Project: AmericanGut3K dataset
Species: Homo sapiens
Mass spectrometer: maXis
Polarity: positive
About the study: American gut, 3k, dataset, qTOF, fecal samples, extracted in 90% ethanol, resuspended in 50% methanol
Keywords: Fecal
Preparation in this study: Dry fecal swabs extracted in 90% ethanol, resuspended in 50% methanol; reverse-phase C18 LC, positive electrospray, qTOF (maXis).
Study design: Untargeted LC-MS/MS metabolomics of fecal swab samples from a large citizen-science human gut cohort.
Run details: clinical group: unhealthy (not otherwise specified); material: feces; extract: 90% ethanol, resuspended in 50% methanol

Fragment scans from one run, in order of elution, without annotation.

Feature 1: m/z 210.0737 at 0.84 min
-----
84.9599 = 68
87.0421 = 114
107.0202 = 120
126.0898 = 65
138.0522 = 98
170.9610 = 78
181.0561 = 55
181.9581 = 85
186.9939 = 88
210.0763 = 999
-----

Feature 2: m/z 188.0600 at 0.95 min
-----
74.9516 = 270
84.9588 = 460
86.0970 = 250
88.9513 = 180
98.9697 = 210
114.9709 = 380
116.0594 = 200
119.9515 = 290
129.9702 = 220
140.9950 = 260
141.9578 = 470
143.9887 = 310
164.9472 = 200
168.9410 = 210
181.9551 = 220
188.0585 = 999
-----

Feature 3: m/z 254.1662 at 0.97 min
-----
89.0605 = 196
125.0330 = 170
125.0708 = 163
126.9165 = 111
136.1165 = 222
149.0085 = 176
166.1325 = 144
167.1335 = 163
194.1264 = 424
195.1098 = 999
196.1141 = 431
212.1478 = 287
216.7768 = 150
234.9613 = 157
-----

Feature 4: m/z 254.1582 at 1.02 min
-----
109.0674 = 298
120.9513 = 194
121.1605 = 149
126.0125 = 134
133.0545 = 246
133.0819 = 224
137.0719 = 157
165.0703 = 201
167.1162 = 649
168.1084 = 142
174.1267 = 283
193.0392 = 194
194.1284 = 842
195.1143 = 999
205.0170 = 172
219.2105 = 149
225.1055 = 216
234.9445 = 149
237.0932 = 358
-----

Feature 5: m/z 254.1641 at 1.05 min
-----
125.0661 = 149
131.0406 = 49
139.9502 = 67
167.1162 = 270
194.1339 = 123
195.1113 = 430
231.0132 = 49
236.2145 = 81
237.9340 = 39
237.9644 = 77
239.1543 = 72
249.8849 = 74
254.1607 = 999
-----

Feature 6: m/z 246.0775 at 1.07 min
-----
89.0432 = 39
125.0044 = 39
126.0120 = 999
127.0147 = 87
128.0059 = 37
140.9983 = 30
144.0211 = 152
152.0270 = 22
171.9972 = 25
182.9957 = 24
193.9528 = 39
195.0296 = 59
197.0299 = 25
198.0324 = 149
199.0308 = 40
202.0235 = 42
203.8672 = 25
220.9382 = 53
227.0612 = 347
228.0586 = 32
228.0870 = 33
229.0589 = 40
-----

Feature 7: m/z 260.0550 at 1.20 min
-----
125.0063 = 118
126.0119 = 999
127.0054 = 31
128.0049 = 42
130.0844 = 44
136.0581 = 50
146.0218 = 51
167.9134 = 34
168.9173 = 36
201.1868 = 101
203.1791 = 50
219.0006 = 40
240.9062 = 48
260.0523 = 46
-----

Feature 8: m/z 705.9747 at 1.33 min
-----
83.0590 = 61
86.0960 = 66
206.9737 = 51
269.9928 = 61
373.9687 = 56
398.7505 = 71
447.1253 = 69
449.8508 = 59
450.8796 = 54
511.4079 = 71
511.5251 = 74
527.9567 = 56
556.8478 = 54
574.4610 = 76
597.9521 = 61
602.0322 = 140
619.9835 = 79
630.8467 = 54
644.0133 = 999
645.0254 = 69
647.1530 = 59
686.4467 = 56
-----

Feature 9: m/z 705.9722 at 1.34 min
-----
84.9574 = 66
86.0924 = 100
164.9199 = 69
165.0683 = 105
260.0645 = 86
272.9031 = 64
331.9566 = 55
417.9515 = 61
473.9370 = 61
477.9907 = 64
524.7848 = 53
559.4532 = 64
588.2753 = 89
602.0179 = 191
608.2800 = 69
629.6396 = 75
643.9303 = 55
644.0142 = 999
645.0126 = 241
645.9589 = 89
646.0329 = 61
657.9949 = 75
-----

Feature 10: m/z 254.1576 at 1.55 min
-----
131.9844 = 32
154.9397 = 40
166.1346 = 50
167.1153 = 90
194.1258 = 58
195.1118 = 215
196.1146 = 109
197.1161 = 28
213.9909 = 66
215.0142 = 24
216.9379 = 27
218.9332 = 23
227.8962 = 39
231.9349 = 28
234.9555 = 31
237.1320 = 32
237.2299 = 35
242.1224 = 27
250.9406 = 23
254.1605 = 999
-----

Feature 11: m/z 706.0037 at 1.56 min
-----
84.9111 = 40
107.9673 = 72
217.1140 = 69
247.8936 = 42
316.7782 = 60
349.1295 = 47
355.1508 = 67
368.7857 = 72
412.0519 = 63
433.8608 = 58
442.7798 = 40
514.8366 = 40
532.1031 = 69
536.7335 = 42
551.6873 = 60
552.8787 = 42
599.9550 = 45
602.0385 = 80
622.0250 = 54
644.0099 = 999
645.0056 = 51
657.6243 = 47
-----

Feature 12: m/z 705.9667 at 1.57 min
-----
84.9092 = 51
86.0952 = 73
274.9329 = 65
330.9138 = 56
339.2312 = 46
393.9618 = 49
418.7635 = 56
456.9934 = 51
466.4969 = 65
523.9250 = 56
540.9384 = 97
551.4343 = 49
562.0034 = 49
587.5719 = 56
602.0242 = 172
609.8010 = 56
632.8190 = 90
644.0087 = 999
644.6826 = 51
645.0353 = 99
685.8552 = 61
685.9770 = 56
-----

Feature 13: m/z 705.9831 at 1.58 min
-----
265.0091 = 91
351.9579 = 118
435.9818 = 118
453.9774 = 88
464.7960 = 64
491.9486 = 64
553.9637 = 81
596.8428 = 88
602.0286 = 125
607.2996 = 64
608.0605 = 132
612.1299 = 95
622.0284 = 122
630.8194 = 84
642.6796 = 101
643.8168 = 71
644.0084 = 999
645.0050 = 223
645.6036 = 67
651.2836 = 78
677.7005 = 84
695.9999 = 81
-----

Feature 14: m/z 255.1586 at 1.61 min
-----
97.0641 = 76
116.0148 = 176
125.0726 = 120
153.0167 = 104
178.9493 = 96
192.8831 = 64
194.1307 = 360
195.1143 = 999
197.1208 = 168
212.1356 = 136
213.9231 = 72
220.1065 = 64
221.1375 = 80
229.0747 = 92
239.1516 = 104
-----

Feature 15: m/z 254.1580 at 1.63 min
-----
114.9445 = 56
121.9846 = 59
122.0986 = 52
123.0978 = 46
124.0857 = 48
125.0627 = 54
153.0638 = 67
167.1171 = 82
186.9833 = 54
188.9971 = 46
195.0640 = 59
195.1129 = 627
197.1168 = 109
203.0665 = 77
212.1346 = 52
221.9237 = 59
224.9966 = 48
231.0423 = 46
237.1330 = 56
238.1408 = 71
240.0394 = 46
254.1606 = 999
-----

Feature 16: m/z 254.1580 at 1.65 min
-----
125.0344 = 156
149.9139 = 84
166.1293 = 51
167.1168 = 278
194.1270 = 66
195.1125 = 999
196.1186 = 266
198.9097 = 78
208.9331 = 75
220.8814 = 72
252.1456 = 57
-----

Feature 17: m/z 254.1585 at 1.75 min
-----
98.0546 = 24
125.0728 = 32
126.0721 = 32
137.1339 = 39
167.1125 = 95
184.0618 = 26
186.9987 = 60
194.1289 = 39
195.1139 = 490
196.1128 = 140
197.1203 = 39
198.9346 = 26
200.9889 = 26
225.0141 = 46
228.0840 = 34
236.9648 = 30
254.1599 = 999
-----

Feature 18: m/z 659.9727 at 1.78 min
-----
266.9305 = 500
328.3608 = 916
330.8933 = 638
421.2683 = 583
518.8639 = 777
532.0502 = 527
538.4214 = 666
539.3923 = 527
553.8621 = 999
566.8575 = 666
589.6956 = 527
601.9838 = 694
620.9958 = 444
654.9017 = 944
-----

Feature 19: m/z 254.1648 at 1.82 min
-----
125.0677 = 35
151.1241 = 42
167.1164 = 134
179.0312 = 27
194.1279 = 50
195.1122 = 999
196.1238 = 91
212.0007 = 24
213.9185 = 30
234.9487 = 38
236.9367 = 47
238.1134 = 28
244.1878 = 45
-----

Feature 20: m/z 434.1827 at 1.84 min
-----
136.9323 = 65
183.1139 = 101
201.0764 = 75
209.0273 = 65
218.1403 = 81
233.1181 = 88
238.0267 = 84
242.0363 = 62
252.0762 = 55
272.1433 = 81
291.1835 = 101
308.2132 = 114
313.8294 = 91
330.8545 = 97
412.9072 = 62
434.1863 = 999
-----

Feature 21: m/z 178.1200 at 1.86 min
-----
116.9836 = 76
119.0311 = 92
119.0499 = 240
129.9456 = 53
131.0004 = 161
132.0056 = 76
145.9342 = 82
149.0099 = 74
158.9595 = 61
161.0630 = 55
161.9408 = 71
169.9520 = 47
178.1229 = 999
-----

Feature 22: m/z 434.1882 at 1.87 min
-----
155.1362 = 52
169.1003 = 93
172.1505 = 54
183.1123 = 57
183.1371 = 43
194.9081 = 57
201.0668 = 108
211.1573 = 38
212.9194 = 41
215.2064 = 47
243.8840 = 56
291.1202 = 41
302.9839 = 43
325.1575 = 49
392.1828 = 45
394.8524 = 50
396.8550 = 43
397.4403 = 61
398.1873 = 41
400.0898 = 45
416.1750 = 49
434.1862 = 999
-----

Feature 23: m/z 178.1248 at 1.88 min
-----
91.0543 = 82
114.9465 = 76
119.0489 = 176
120.0484 = 88
132.9902 = 66
155.9794 = 82
178.1222 = 999
-----

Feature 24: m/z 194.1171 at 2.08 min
-----
116.9960 = 86
125.9644 = 75
133.0847 = 63
135.0445 = 328
136.0444 = 78
149.0094 = 75
157.9530 = 66
172.9796 = 98
178.9897 = 69
187.0284 = 69
194.1197 = 999
-----

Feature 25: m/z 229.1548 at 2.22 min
-----
83.0482 = 68
86.0917 = 124
127.0756 = 98
146.9600 = 86
154.9355 = 71
181.1098 = 71
186.9524 = 53
187.1490 = 73
188.9247 = 81
196.1429 = 76
202.0115 = 58
204.9661 = 197
205.0187 = 50
209.1877 = 83
212.1115 = 58
229.1523 = 999
-----

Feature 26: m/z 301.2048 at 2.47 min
-----
89.0591 = 288
133.0856 = 374
134.0886 = 41
177.1093 = 156
239.1445 = 41
283.1749 = 999
284.1765 = 202
285.1830 = 35
-----

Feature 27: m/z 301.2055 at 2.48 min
-----
87.0435 = 22
89.0589 = 381
90.0624 = 23
107.0514 = 21
107.0687 = 26
133.0849 = 248
134.0894 = 29
177.1116 = 146
178.1168 = 23
221.1435 = 33
239.1461 = 31
283.1751 = 999
284.1777 = 112
285.1735 = 31
-----

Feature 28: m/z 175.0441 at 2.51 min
-----
91.0225 = 18
104.0306 = 22
106.9030 = 11
110.9761 = 13
114.9734 = 36
115.0044 = 16
120.0419 = 18
126.0402 = 50
132.0368 = 16
133.0114 = 20
133.0334 = 91
133.9332 = 11
135.0493 = 27
142.0396 = 14
146.0414 = 249
147.0428 = 14
155.0439 = 129
156.1027 = 21
157.9715 = 12
158.0078 = 13
162.0361 = 18
175.0428 = 999
-----

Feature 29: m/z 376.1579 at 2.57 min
-----
98.9852 = 68
102.0498 = 81
125.0639 = 119
156.1234 = 68
161.9762 = 76
167.0801 = 63
168.0805 = 58
225.1259 = 86
227.1976 = 61
233.0097 = 131
244.9509 = 58
254.1211 = 63
258.9197 = 86
261.0123 = 88
271.0361 = 91
287.0102 = 96
294.1426 = 71
317.0916 = 88
318.1566 = 156
342.1386 = 66
359.1786 = 68
376.1594 = 999
-----

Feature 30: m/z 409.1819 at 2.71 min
-----
349.0835 = 20
349.1810 = 80
403.0811 = 29
407.1887 = 999
409.1861 = 411
-----

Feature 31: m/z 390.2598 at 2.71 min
-----
89.0588 = 474
90.0635 = 42
133.0855 = 403
134.0875 = 25
177.1124 = 168
178.1141 = 29
221.1334 = 40
222.1418 = 25
239.1472 = 20
327.1992 = 50
371.1681 = 22
371.2280 = 999
372.2306 = 205
373.2318 = 34
388.2527 = 169
-----

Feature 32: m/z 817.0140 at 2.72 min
-----
163.0143 = 37
198.9917 = 32
219.0174 = 29
221.0196 = 85
227.9901 = 37
238.9846 = 94
240.9826 = 74
325.9875 = 28
330.9962 = 26
415.9969 = 46
416.9937 = 115
417.9958 = 95
418.8631 = 30
418.9369 = 33
419.0045 = 999
420.0049 = 163
421.0003 = 922
422.0015 = 126
422.9972 = 246
424.9998 = 58
615.0170 = 48
616.9952 = 41
-----

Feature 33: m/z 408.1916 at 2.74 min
-----
130.0670 = 29
236.0029 = 34
288.1294 = 39
323.1728 = 60
343.7415 = 33
345.1458 = 40
349.1840 = 680
350.1850 = 97
350.9774 = 29
365.2956 = 41
401.1677 = 31
403.2975 = 31
408.1929 = 999
-----

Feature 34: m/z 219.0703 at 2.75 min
-----
117.0400 = 14
124.0272 = 11
126.0428 = 83
127.0472 = 13
133.0334 = 34
139.0521 = 65
145.0145 = 15
146.0421 = 160
148.0564 = 24
152.0553 = 15
155.0442 = 36
159.0508 = 44
161.0643 = 230
168.0538 = 239
177.0581 = 12
181.0621 = 36
190.0676 = 365
191.0773 = 14
195.0556 = 14
196.0650 = 22
207.0529 = 25
219.0699 = 999
-----

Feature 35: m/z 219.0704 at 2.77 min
-----
104.0313 = 16
117.0429 = 22
126.0435 = 63
133.0343 = 25
139.0513 = 140
145.0161 = 24
146.0411 = 80
147.8340 = 13
148.0568 = 15
152.0600 = 21
155.0488 = 46
159.0467 = 38
161.0651 = 104
163.0287 = 21
168.0556 = 173
177.0505 = 14
181.0618 = 79
189.0439 = 28
190.0678 = 243
191.0728 = 15
196.0632 = 19
219.0695 = 999
-----

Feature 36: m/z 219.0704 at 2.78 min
-----
103.0168 = 19
115.0063 = 21
127.0461 = 22
133.0221 = 24
137.0353 = 26
139.0513 = 111
145.0129 = 18
146.0411 = 134
148.0575 = 46
155.0454 = 45
159.0039 = 19
159.0397 = 45
161.0441 = 23
161.0649 = 150
168.0556 = 398
177.0408 = 21
181.0652 = 92
190.0424 = 20
190.0685 = 264
194.9854 = 18
215.9919 = 26
219.0701 = 999
-----

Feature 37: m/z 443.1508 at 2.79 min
-----
102.0531 = 73
103.0361 = 109
131.0499 = 26
211.1392 = 25
234.1181 = 34
250.8962 = 44
255.1103 = 31
333.8176 = 40
340.1899 = 28
345.1300 = 35
358.9910 = 33
361.6847 = 39
385.1438 = 374
386.1432 = 44
387.1620 = 31
393.1309 = 29
396.2238 = 40
417.0084 = 29
423.1492 = 80
429.0295 = 35
441.2220 = 26
443.1501 = 999
-----

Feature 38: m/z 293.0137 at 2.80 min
-----
95.0784 = 59
122.9024 = 32
134.0620 = 42
145.0451 = 39
156.0124 = 45
188.9947 = 44
193.9183 = 40
202.0925 = 35
203.1161 = 52
223.1055 = 34
231.9546 = 27
233.0114 = 49
234.1334 = 65
246.0606 = 50
253.9951 = 44
270.0422 = 27
271.0351 = 57
287.9836 = 40
293.0137 = 999
-----

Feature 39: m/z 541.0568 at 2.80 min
-----
108.0427 = 28
156.0114 = 356
157.0153 = 33
158.0078 = 28
271.0316 = 999
272.0338 = 107
273.0264 = 60
-----

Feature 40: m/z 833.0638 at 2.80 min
-----
293.0130 = 999
294.0158 = 140
295.0130 = 84
311.0278 = 36
563.0363 = 123
564.0417 = 43
565.0350 = 23
-----

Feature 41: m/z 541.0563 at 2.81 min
-----
116.0265 = 21
156.0105 = 543
158.0043 = 60
271.0315 = 999
272.0341 = 140
273.0279 = 87
-----

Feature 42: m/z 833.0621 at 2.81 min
-----
293.0129 = 999
294.0162 = 92
295.0104 = 111
311.0246 = 44
563.0355 = 177
564.0370 = 33
565.0343 = 21
-----

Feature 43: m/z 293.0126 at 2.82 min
-----
82.0732 = 99
102.0890 = 116
140.9853 = 53
148.9348 = 75
169.0127 = 51
173.0995 = 48
174.0507 = 46
193.1408 = 97
206.1402 = 87
207.1048 = 48
208.9786 = 51
214.0246 = 56
234.1388 = 51
235.1493 = 58
239.1496 = 46
243.0447 = 51
266.8129 = 46
268.1623 = 48
272.0932 = 56
275.1372 = 48
291.1148 = 77
293.0111 = 999
-----

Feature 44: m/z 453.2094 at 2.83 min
-----
393.2082 = 96
394.2144 = 23
451.2157 = 999
453.2076 = 142
-----

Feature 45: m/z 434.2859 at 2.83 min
-----
89.0589 = 335
133.0850 = 410
134.0886 = 29
177.1116 = 286
178.1125 = 24
221.1381 = 41
283.1783 = 29
327.1971 = 37
371.2224 = 41
415.2538 = 999
416.2589 = 203
417.2646 = 41
432.2797 = 350
434.2841 = 33
-----

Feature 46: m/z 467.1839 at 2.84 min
-----
349.1804 = 53
407.1872 = 201
408.1937 = 33
465.1939 = 999
467.1888 = 66
-----

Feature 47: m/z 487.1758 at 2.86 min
-----
133.0874 = 24
207.0481 = 17
221.1543 = 11
233.0562 = 28
234.0746 = 11
239.0839 = 24
277.0721 = 12
280.1339 = 12
301.1233 = 11
332.0293 = 12
361.1265 = 16
361.1839 = 24
363.2393 = 11
397.2067 = 18
412.1591 = 17
429.1714 = 295
430.1679 = 72
443.1932 = 51
467.1671 = 66
484.1751 = 26
485.1542 = 72
487.1754 = 999
-----

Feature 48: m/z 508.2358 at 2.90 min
-----
103.0401 = 16
117.0718 = 17
211.0662 = 13
234.9334 = 14
247.8770 = 16
259.0143 = 15
269.0761 = 18
311.1354 = 13
319.0910 = 18
322.0124 = 17
450.2260 = 59
451.2308 = 19
453.9346 = 18
472.4985 = 15
482.4822 = 18
488.2391 = 19
503.1465 = 18
505.1494 = 30
505.3328 = 22
506.1932 = 22
506.2190 = 21
508.2365 = 999
-----

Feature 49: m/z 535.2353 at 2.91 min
-----
134.8934 = 46
145.0151 = 46
207.1181 = 50
210.1233 = 46
279.9604 = 50
290.1370 = 67
307.0890 = 50
321.3191 = 63
364.1132 = 61
364.8654 = 57
379.0759 = 51
397.2205 = 50
398.2097 = 78
432.1200 = 65
443.2071 = 46
477.2306 = 175
478.2456 = 69
483.2797 = 50
491.2131 = 48
533.2026 = 65
533.3096 = 50
535.2410 = 999
-----

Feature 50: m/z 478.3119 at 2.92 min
-----
87.0428 = 32
89.0594 = 486
90.0629 = 29
133.0851 = 533
134.0881 = 43
177.1120 = 254
178.1168 = 29
221.1352 = 89
265.1634 = 39
309.1928 = 29
327.1942 = 23
371.2262 = 29
415.2527 = 39
459.2800 = 999
460.2830 = 249
461.2846 = 55
462.2857 = 26
476.3066 = 525
-----

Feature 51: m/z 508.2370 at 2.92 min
-----
83.0516 = 40
141.0729 = 32
179.1069 = 32
235.0840 = 36
253.0212 = 38
275.0492 = 30
314.0620 = 46
342.0075 = 33
363.1511 = 31
367.0283 = 45
386.1491 = 60
407.0957 = 34
447.2150 = 31
450.2281 = 105
459.6525 = 31
461.2454 = 32
471.1930 = 32
479.1027 = 39
491.2463 = 40
505.1897 = 88
505.2581 = 32
508.2364 = 999
-----

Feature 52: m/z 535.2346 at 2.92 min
-----
87.0438 = 97
205.1086 = 37
216.9821 = 42
243.0835 = 49
257.0214 = 50
260.9901 = 52
268.0940 = 97
277.1411 = 54
283.0949 = 49
285.0156 = 47
293.0153 = 39
330.1617 = 41
353.1049 = 54
357.0607 = 41
429.2390 = 49
441.7074 = 60
477.2465 = 78
483.2850 = 83
488.5229 = 65
499.2092 = 45
515.2666 = 50
535.2352 = 999
-----

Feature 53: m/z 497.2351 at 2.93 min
-----
437.2375 = 138
438.2358 = 36
495.2414 = 999
497.2363 = 123
-----

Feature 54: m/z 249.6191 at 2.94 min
-----
113.9671 = 415
117.0319 = 269
126.0439 = 292
136.9855 = 258
144.0488 = 348
145.0204 = 303
161.0643 = 583
163.0310 = 236
178.9165 = 247
187.0269 = 303
189.0411 = 999
195.1172 = 280
196.1414 = 325
205.0952 = 359
207.0524 = 595
227.0992 = 662
228.1054 = 382
233.0715 = 325
241.2660 = 382
244.9252 = 370
-----

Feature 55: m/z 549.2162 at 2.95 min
-----
115.0732 = 25
136.9247 = 25
145.0997 = 26
180.9770 = 23
231.0795 = 25
282.0902 = 24
285.1526 = 24
313.0609 = 27
414.0236 = 22
433.2086 = 31
445.1559 = 26
468.0605 = 28
472.1586 = 23
482.2841 = 26
483.2611 = 54
491.2108 = 268
492.2146 = 40
507.1175 = 27
532.3134 = 41
547.0680 = 40
547.1746 = 93
549.2168 = 999
-----

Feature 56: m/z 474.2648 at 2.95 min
-----
87.0427 = 119
89.0593 = 673
90.0617 = 62
103.0377 = 508
131.0688 = 74
133.0849 = 903
147.0660 = 132
175.0959 = 60
177.1117 = 399
191.0958 = 41
207.1241 = 67
221.1387 = 121
235.1191 = 143
265.1635 = 73
283.1785 = 39
415.2577 = 66
427.2498 = 42
458.8170 = 41
459.1998 = 62
459.2805 = 999
460.2790 = 174
474.2675 = 83
-----

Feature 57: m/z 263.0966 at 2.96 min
-----
139.0512 = 69
145.0167 = 33
146.0410 = 128
148.0552 = 34
155.0468 = 76
159.0494 = 93
161.0637 = 66
168.0545 = 207
177.0430 = 46
177.0608 = 30
181.0621 = 120
183.0770 = 47
190.0659 = 45
195.0544 = 37
203.0768 = 154
205.0873 = 35
212.0816 = 143
225.0868 = 82
233.0679 = 36
234.0929 = 136
240.0926 = 95
263.0963 = 999
-----

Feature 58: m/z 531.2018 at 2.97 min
-----
103.0374 = 11
119.0922 = 10
191.0350 = 9
195.0590 = 23
207.0435 = 11
209.0378 = 13
233.0639 = 22
265.1000 = 10
277.0876 = 12
345.1886 = 9
372.1741 = 9
442.9630 = 11
473.1945 = 317
474.1976 = 54
475.1917 = 13
487.2388 = 29
511.1992 = 39
512.2026 = 21
528.1921 = 23
529.1771 = 17
529.2198 = 14
531.2028 = 999
-----

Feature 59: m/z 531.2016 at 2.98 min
-----
102.0606 = 7
103.0382 = 13
104.0454 = 7
133.0849 = 9
191.0889 = 9
207.0411 = 15
209.0764 = 8
233.0664 = 9
239.0848 = 9
321.1172 = 8
361.0584 = 9
371.1727 = 9
429.1760 = 10
433.2115 = 8
441.2445 = 11
473.1967 = 263
474.2054 = 34
487.2200 = 20
511.1988 = 25
528.1968 = 14
529.1805 = 28
531.2028 = 999
-----

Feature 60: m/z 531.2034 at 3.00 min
-----
102.0553 = 17
103.0363 = 19
151.0100 = 16
268.0060 = 14
282.1772 = 12
312.0982 = 12
349.1873 = 14
405.2115 = 13
455.1765 = 15
458.9958 = 13
459.0692 = 12
462.1248 = 16
473.1971 = 301
474.2069 = 51
475.2060 = 21
487.2241 = 31
511.2003 = 41
528.2059 = 23
528.2949 = 78
529.1841 = 26
529.3037 = 18
531.2019 = 999
-----
